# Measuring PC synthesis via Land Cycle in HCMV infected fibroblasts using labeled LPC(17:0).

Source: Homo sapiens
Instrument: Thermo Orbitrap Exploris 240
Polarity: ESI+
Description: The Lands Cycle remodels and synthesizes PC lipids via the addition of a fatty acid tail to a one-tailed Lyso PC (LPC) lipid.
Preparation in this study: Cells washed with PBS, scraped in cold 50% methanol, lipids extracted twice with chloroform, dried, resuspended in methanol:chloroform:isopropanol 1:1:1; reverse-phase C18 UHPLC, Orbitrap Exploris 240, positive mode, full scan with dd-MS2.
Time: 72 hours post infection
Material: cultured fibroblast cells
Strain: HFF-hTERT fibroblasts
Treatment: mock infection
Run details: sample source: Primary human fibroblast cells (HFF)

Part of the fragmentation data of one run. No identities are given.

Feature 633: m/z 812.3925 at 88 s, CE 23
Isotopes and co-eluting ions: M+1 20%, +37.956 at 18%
96.9217 380
112.8957 999
114.8931 263
404.6863 320
446.6691 388
448.6689 247
520.6006 416
522.5995 373
578.5637 597
580.5587 560

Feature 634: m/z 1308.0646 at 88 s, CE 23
202.0893 76
778.4470 152
780.4430 565
782.4404 999
784.4357 631
786.4365 173
800.4191 84
956.3163 112
958.3172 152
960.3102 76

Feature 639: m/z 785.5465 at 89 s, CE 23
88.8932 506
90.0682 527
228.9643 999
588.5718 610

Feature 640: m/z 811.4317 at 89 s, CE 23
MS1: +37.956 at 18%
108.0699 751
119.3047 893
122.2139 754
125.7348 701
165.6085 999
238.0576 757
243.4336 845
323.3592 732

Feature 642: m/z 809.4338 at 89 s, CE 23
90.0437 914
112.8958 961
134.0292 829
202.7923 889
244.1216 982
361.8159 999
470.9140 952

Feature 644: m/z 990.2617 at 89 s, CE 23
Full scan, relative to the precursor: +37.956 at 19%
112.8957 999
114.8931 260
228.9721 335
580.5591 287
582.5548 402
638.5162 252
640.5145 253
682.4989 393
698.4719 458
700.4713 240

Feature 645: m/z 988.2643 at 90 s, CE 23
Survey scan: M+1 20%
112.8956 999
114.8929 267
202.0893 222
228.9698 238
520.6047 257
578.5610 258
580.5588 410
638.5198 200
696.4755 447
698.4717 274

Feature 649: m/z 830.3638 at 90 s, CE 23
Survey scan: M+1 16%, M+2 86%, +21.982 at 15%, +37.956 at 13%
112.8958 999
114.8931 356
288.7699 133
404.6873 166
420.6607 172
422.6582 148
522.6000 264
524.5980 139
538.5750 201
596.5334 210

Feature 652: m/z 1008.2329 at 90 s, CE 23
112.8957 999
114.8932 448
202.0893 290
394.9817 199
435.8844 207
580.5598 193
582.5540 354
590.5679 190
716.4390 183
971.8137 185

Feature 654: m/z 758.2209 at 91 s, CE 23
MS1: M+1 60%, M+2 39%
112.8960 149
221.0850 144
239.0952 220
281.0501 386
299.0614 999
355.0702 321
359.0287 284
415.0364 430
429.0883 511
503.1077 564

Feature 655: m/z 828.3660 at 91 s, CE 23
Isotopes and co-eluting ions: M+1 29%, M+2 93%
112.8957 999
114.8932 243
228.9662 128
286.7723 159
404.6856 128
420.6594 149
520.6036 222
522.6003 215
536.5771 150
594.5342 138

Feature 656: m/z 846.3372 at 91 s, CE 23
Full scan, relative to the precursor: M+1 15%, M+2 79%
112.8957 999
114.8933 393
228.9710 287
304.7434 139
420.6608 232
422.6581 247
522.6008 133
538.5733 192
596.5347 139
598.5302 115

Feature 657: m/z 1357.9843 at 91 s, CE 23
228.9653 207
798.4147 338
800.4104 288
812.3889 465
814.3900 778
816.3857 999
818.3843 458
830.3633 607
832.3588 597
834.3576 279

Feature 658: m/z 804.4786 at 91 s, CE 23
103.8760 440
106.1139 374
112.8958 844
123.8947 395
163.8883 381
260.9340 386
396.0809 400
450.6656 999
510.6204 632
568.5753 519

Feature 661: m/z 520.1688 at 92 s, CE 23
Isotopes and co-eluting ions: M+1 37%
87.8746 16
112.8959 31
228.9658 43
286.7715 22
288.7690 18
409.3565 20
520.1685 999

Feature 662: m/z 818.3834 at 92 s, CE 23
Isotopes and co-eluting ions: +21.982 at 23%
112.8956 999
114.8929 905
228.9601 342
448.6682 514
450.6646 466
524.5981 714
526.5942 461
568.5793 341
582.5547 444
584.5526 501

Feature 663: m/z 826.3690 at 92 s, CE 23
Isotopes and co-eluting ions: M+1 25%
112.8957 999
114.8929 124
288.7696 116
402.6901 178
420.6623 119
518.6082 227
520.6041 206
536.5757 182
578.5626 268
594.5350 212

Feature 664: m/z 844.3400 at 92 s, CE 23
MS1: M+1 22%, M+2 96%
112.8957 999
114.8933 388
420.6617 284
522.5975 172
534.5805 135
536.5768 159
538.5773 145
596.5326 162
612.5062 142
642.2707 138

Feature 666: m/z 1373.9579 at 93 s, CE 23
812.3896 232
814.3839 523
816.3828 504
818.3809 274
828.3668 326
830.3608 619
832.3583 999
834.3557 444
846.3359 210
848.3344 288

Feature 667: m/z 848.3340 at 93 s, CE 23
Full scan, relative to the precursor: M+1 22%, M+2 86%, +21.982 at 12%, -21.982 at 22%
112.8958 999
114.8932 578
228.9658 408
288.7691 219
422.6585 290
522.6005 170
536.5801 157
538.5760 219
540.5703 214
596.5353 164

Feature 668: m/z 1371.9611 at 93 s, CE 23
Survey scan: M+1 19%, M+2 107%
228.9623 221
812.3912 445
814.3892 612
816.3863 368
826.3688 227
828.3644 830
830.3615 999
832.3595 827
846.3413 342
848.3287 276

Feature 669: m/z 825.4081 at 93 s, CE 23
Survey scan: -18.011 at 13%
228.9596 999
228.9718 883
304.7191 650
366.7472 778
407.7741 763
413.0625 755
443.7425 753
762.4072 874

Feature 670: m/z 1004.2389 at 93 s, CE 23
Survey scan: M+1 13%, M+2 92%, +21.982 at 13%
112.8957 999
114.8929 339
522.5983 209
524.5997 175
538.5703 167
578.5600 278
580.5585 289
596.5316 263
696.4749 339
712.4482 169

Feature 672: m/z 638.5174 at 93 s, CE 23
96.9219 321
98.1030 345
99.8785 318
112.8960 999
139.0404 339
181.0815 352
302.6912 343
396.1236 341
398.8061 332

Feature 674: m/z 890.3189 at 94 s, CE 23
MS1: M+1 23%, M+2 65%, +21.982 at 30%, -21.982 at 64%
112.8960 999
114.8934 284
210.2622 232
228.9598 316
228.9719 359
345.8974 268
635.9867 216

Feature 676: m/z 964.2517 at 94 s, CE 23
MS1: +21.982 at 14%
104.9689 205
106.0117 210
112.8957 999
114.8930 438
172.7879 200
381.8749 163
468.5194 202
548.1092 173
598.5275 214
718.5622 213

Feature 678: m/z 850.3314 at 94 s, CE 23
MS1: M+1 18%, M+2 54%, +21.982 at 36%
112.8956 999
114.8932 555
228.9635 137
422.6570 185
424.6540 236
522.6026 164
538.5753 199
542.5660 199
598.5306 234
646.7479 151

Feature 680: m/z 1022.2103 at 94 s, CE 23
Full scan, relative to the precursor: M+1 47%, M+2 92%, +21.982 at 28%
112.8958 999
114.8934 348
228.9706 286
230.1978 129
422.6574 153
580.5604 130
596.5334 339
656.4825 167

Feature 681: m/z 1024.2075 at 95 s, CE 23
112.8955 999
114.8933 273
228.9640 410
285.6950 138
579.4144 143
598.5300 143
656.4870 141
694.3110 147
855.7283 135
877.7078 142

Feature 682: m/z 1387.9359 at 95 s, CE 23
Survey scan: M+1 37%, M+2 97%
814.3860 355
816.3837 369
826.3718 238
828.3653 661
830.3620 999
832.3627 463
842.3403 337
844.3399 677
846.3305 846
848.3340 335

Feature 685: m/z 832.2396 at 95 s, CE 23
112.8957 999
114.8930 434
299.0618 182
355.0702 775
406.6821 150
422.6578 143
524.5963 300
540.5703 139
582.5573 177
598.5297 178

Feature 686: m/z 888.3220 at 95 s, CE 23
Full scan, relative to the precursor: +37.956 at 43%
112.8956 999
114.8935 233
120.1433 170
188.0602 172
218.7510 143
228.9589 367
228.9740 333
343.6852 176
766.7927 194
863.3671 198

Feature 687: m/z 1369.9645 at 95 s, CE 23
228.9670 315
798.4142 231
812.3922 763
814.3832 740
826.3691 338
828.3666 922
830.3615 999
832.3575 410
844.3397 294
846.3401 368

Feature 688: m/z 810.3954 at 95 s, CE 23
96.9219 225
112.8958 999
286.7713 179
309.7675 177
402.6884 209
446.6715 298
518.6083 237
520.6027 418
578.5620 334
636.5198 218

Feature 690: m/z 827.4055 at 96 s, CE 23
112.8960 991
202.0893 665
228.9699 999
304.7643 363
324.7351 406
554.2875 431

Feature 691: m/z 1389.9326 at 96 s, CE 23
228.9627 394
814.3875 326
816.3834 240
828.3657 405
830.3643 736
832.3574 999
834.3622 432
846.3370 794
848.3275 775
850.3353 495

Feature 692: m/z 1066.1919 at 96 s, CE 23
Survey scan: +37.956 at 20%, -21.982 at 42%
112.8956 999
114.8931 560
228.9624 342
228.9743 191
281.2329 187
433.9078 197
573.9962 282
700.4678 263
739.3832 202
893.7499 236

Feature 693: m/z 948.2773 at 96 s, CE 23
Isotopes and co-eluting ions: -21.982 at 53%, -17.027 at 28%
112.8957 999
114.8931 321
145.1898 173
202.0894 310
228.9699 256
292.7451 184
325.8032 219
561.0970 187
633.5847 168
665.7950 173

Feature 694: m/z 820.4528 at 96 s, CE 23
112.8960 999
263.1752 419
278.2007 330
357.0581 320
359.0963 347
396.4678 355
576.5764 429

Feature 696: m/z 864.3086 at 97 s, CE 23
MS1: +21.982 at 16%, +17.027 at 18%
112.8957 999
114.8934 416
228.9621 292
304.7436 244
420.6610 163
422.6571 232
496.5909 292
498.5851 211
538.5778 196
554.5424 235

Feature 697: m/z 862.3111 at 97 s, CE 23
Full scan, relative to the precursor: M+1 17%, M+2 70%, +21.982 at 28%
112.8957 999
114.8932 241
202.0894 208
304.7429 186
420.6589 210
494.5938 145
496.5904 151
538.5761 253
552.5482 145
554.5475 206

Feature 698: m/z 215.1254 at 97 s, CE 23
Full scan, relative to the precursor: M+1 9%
51.9735 16
63.8980 14
90.9902 18
201.0242 44
202.0896 36
203.0213 23
205.8446 14
215.1253 999

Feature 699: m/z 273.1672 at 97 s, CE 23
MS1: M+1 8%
96.9222 10
133.8859 9
166.9744 10
259.2672 9
273.1671 999

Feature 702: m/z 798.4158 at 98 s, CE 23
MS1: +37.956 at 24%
96.9218 553
388.7121 283
390.7092 506
446.6714 999
448.6684 862
562.5901 298
564.5836 966
566.5823 373
622.5472 317
717.4118 425

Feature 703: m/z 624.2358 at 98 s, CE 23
80.8870 579
132.8725 591
201.2119 606
228.9624 999
373.6588 569
531.8790 677

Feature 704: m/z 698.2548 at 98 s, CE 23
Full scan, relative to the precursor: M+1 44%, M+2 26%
88.9505 442
112.8957 721
210.7908 475
228.9595 899
228.9741 999
239.0954 517
295.1035 632
419.9316 441
542.4771 445
670.5869 456

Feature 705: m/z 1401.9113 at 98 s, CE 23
228.9633 470
814.3876 508
828.3638 754
830.3654 677
844.3401 999
846.3364 916
848.3323 615
860.3116 501
862.3030 630
866.3102 403

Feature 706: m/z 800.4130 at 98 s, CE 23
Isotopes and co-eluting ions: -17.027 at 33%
96.9218 635
112.8959 792
140.9764 451
202.0894 745
272.7953 481
390.7102 630
448.6658 673
450.6651 754
566.5836 999
624.5366 719

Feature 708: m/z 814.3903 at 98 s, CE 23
96.9219 237
112.8957 999
114.8935 367
288.7688 219
404.6868 220
406.6839 272
446.6695 284
522.5997 402
580.5588 370
582.5557 264

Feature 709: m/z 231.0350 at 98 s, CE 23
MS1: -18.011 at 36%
217.0195 706
228.9643 360
231.0352 999

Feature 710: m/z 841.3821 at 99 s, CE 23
92.8935 441
112.8959 999
139.0317 486
228.9611 822
300.7480 523

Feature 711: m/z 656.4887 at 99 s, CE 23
112.8958 656
125.0470 576
150.1572 618
228.9691 999
252.7339 634
345.8931 594
350.3409 521
518.1601 708
647.6823 580

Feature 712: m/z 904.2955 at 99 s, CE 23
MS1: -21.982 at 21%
112.8958 999
114.8931 463
224.2698 191
233.2779 170
264.0554 170
277.8977 172
333.8513 187
339.9005 172
522.9719 172
624.3991 187

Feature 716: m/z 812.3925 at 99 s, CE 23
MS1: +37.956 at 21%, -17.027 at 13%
96.9220 248
112.8957 999
114.8930 251
228.9613 266
404.6867 243
446.6699 309
520.6040 462
522.6006 409
578.5640 243
580.5583 313

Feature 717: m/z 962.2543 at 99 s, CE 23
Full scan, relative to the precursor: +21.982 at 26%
112.8956 999
114.8931 360
238.9535 159
241.2560 152

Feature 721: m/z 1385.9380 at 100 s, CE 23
202.0894 367
812.3936 324
814.3884 341
826.3710 599
828.3661 867
830.3605 654
832.3596 425
842.3374 372
844.3365 999
846.3377 779

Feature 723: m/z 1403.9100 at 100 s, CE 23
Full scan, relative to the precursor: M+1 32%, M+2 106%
202.0893 427
828.3625 642
830.3628 915
832.3601 503
834.3495 381
844.3437 862
846.3374 999
848.3400 496
862.3096 525
864.3088 462

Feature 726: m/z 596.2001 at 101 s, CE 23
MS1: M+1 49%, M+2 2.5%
228.9655 8
596.1995 999

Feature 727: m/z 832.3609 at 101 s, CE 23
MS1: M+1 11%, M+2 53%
112.8957 859
114.8932 420
202.0895 159
228.9646 191
299.0616 253
355.0702 999
522.5997 190
524.5954 163
540.5718 222
582.5540 161

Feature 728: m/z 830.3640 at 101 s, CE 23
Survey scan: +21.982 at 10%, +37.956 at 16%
112.8957 999
114.8931 358
288.7697 153
404.6868 180
422.6573 205
520.6038 182
522.5977 344
538.5749 190
596.5331 189
598.5295 183
